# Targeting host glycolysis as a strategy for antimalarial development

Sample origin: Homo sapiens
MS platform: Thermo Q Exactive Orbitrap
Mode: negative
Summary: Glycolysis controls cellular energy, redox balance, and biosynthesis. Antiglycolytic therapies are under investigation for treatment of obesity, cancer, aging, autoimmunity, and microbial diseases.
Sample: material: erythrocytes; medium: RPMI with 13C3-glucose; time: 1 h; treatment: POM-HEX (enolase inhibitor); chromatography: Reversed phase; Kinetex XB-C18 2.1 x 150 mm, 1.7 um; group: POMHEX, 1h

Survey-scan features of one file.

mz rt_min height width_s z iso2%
83.023 0.47 1.1e6 4 - -
112.984 0.47 8.3e5 6 1 -
68.994 0.47 2.2e5 8 - -
91.028 0.47 1.1e5 6 - -
68.012 0.48 1.4e6 6 - -
83.031 0.52 9.9e3 51 - -
260.104 0.55 9.8e3 5 - -
152.045 0.57 5.5e4 9 - -
60.018 0.57 2.8e4 5 - -
60.987 0.57 1.1e4 16 - -
74.023 0.59 2.4e5 7 - -
136.050 0.59 9.4e4 12 - -
61.019 0.59 1.9e4 18 - -
60.016 0.63 1.6e6 14 - -
237.973 0.64 1.0e4 20 - -
75.007 0.67 7.6e5 5 - -
112.984 0.67 4.2e5 5 - -
74.023 0.67 2.4e5 5 - -
173.117 0.68 9.5e3 15 - -
91.028 0.69 9.9e4 20 - -
112.984 0.71 5.0e5 7 - -
74.023 0.71 2.4e5 7 - -
60.016 0.72 1.6e6 9 - -
75.007 0.72 7.7e5 4 - -
203.082 0.72 1.4e5 17 1 -
136.050 0.76 9.4e4 4 - -
60.016 0.80 1.3e6 3 - -
145.049 0.80 1.1e4 38 - -
269.248 0.80 1.1e4 35 - -
83.023 0.81 1.1e6 3 - -
154.995 0.84 9.9e3 24 - -
68.012 0.86 1.5e6 5 - -
83.023 0.86 1.3e6 5 - -
75.007 0.86 8.1e5 11 - -
112.984 0.86 4.5e5 5 - -
74.023 0.86 2.6e5 19 - -
143.106 0.86 1.7e5 24 - -
136.050 0.86 1.1e5 9 - -
91.028 0.86 1.0e5 5 - -
235.978 0.86 5.9e4 42 - -
60.018 0.86 2.7e4 4 - -
208.061 0.86 1.1e4 23 - -
137.045 0.88 1.2e4 31 - -
60.016 0.89 1.3e6 2 1 -
112.984 0.95 5.3e5 6 - -
60.015 0.97 1.5e6 7 - -
85.003 0.97 8.8e5 14 - -
75.007 0.97 7.9e5 5 - -
109.039 0.97 3.1e5 42 - -
65.997 0.97 3.0e5 29 - -
108.019 0.97 1.6e5 34 - -
152.045 0.97 6.6e4 9 - -
338.060 0.97 9.4e3 18 - -
83.023 0.98 1.3e6 8 - -
98.023 0.98 7.6e5 14 - -
91.028 0.98 1.1e5 5 - -
145.050 0.98 9.7e3 5 - -
60.016 1.01 1.4e6 3 - -
187.071 1.01 9.5e3 8 - -
83.023 1.02 1.1e6 4 - -
60.016 1.07 1.4e6 2 - -
75.007 1.07 7.9e5 8 - -
91.028 1.07 1.0e5 6 - -
211.928 1.10 9.6e4 3 - -
611.144 1.10 8.4e4 4 - -
210.930 1.10 6.9e4 3 - -
354.061 1.10 5.1e4 4 - -
338.066 1.10 2.6e4 4 - -
134.893 1.11 7.6e6 3 - -
136.890 1.11 2.4e6 3 - -
197.807 1.11 1.1e6 3 - -
195.810 1.11 8.5e5 3 - -
135.893 1.11 8.4e5 3 - -
199.804 1.11 5.0e5 3 - -
92.926 1.11 5.0e5 3 - -
132.899 1.11 3.9e5 3 - -
137.890 1.11 2.8e5 3 - -
153.867 1.11 1.3e5 3 - -
203.066 1.11 1.0e5 3 - -
305.068 1.11 7.4e4 4 - -
138.889 1.11 7.1e4 3 - -
425.080 1.11 7.1e4 2 - -
261.038 1.11 5.9e4 3 - -
60.018 1.11 3.8e4 3 - -
96.958 1.11 3.6e4 3 - -
118.898 1.11 3.3e4 3 - -
146.044 1.12 5.2e6 3 1 -
132.029 1.12 5.2e6 3 1 -
195.050 1.12 4.6e6 3 1 -
89.023 1.12 1.8e6 3 - -
163.839 1.12 1.2e6 3 - -
165.836 1.12 1.1e6 3 - -
70.944 1.12 8.7e5 3 - -
128.034 1.12 8.0e5 7 1 -
191.055 1.12 6.5e5 3 - -
162.841 1.12 6.2e5 3 - -
72.941 1.12 5.7e5 3 - -
165.039 1.12 5.3e5 3 - -
164.838 1.12 5.1e5 3 - -
160.841 1.12 4.0e5 3 - -
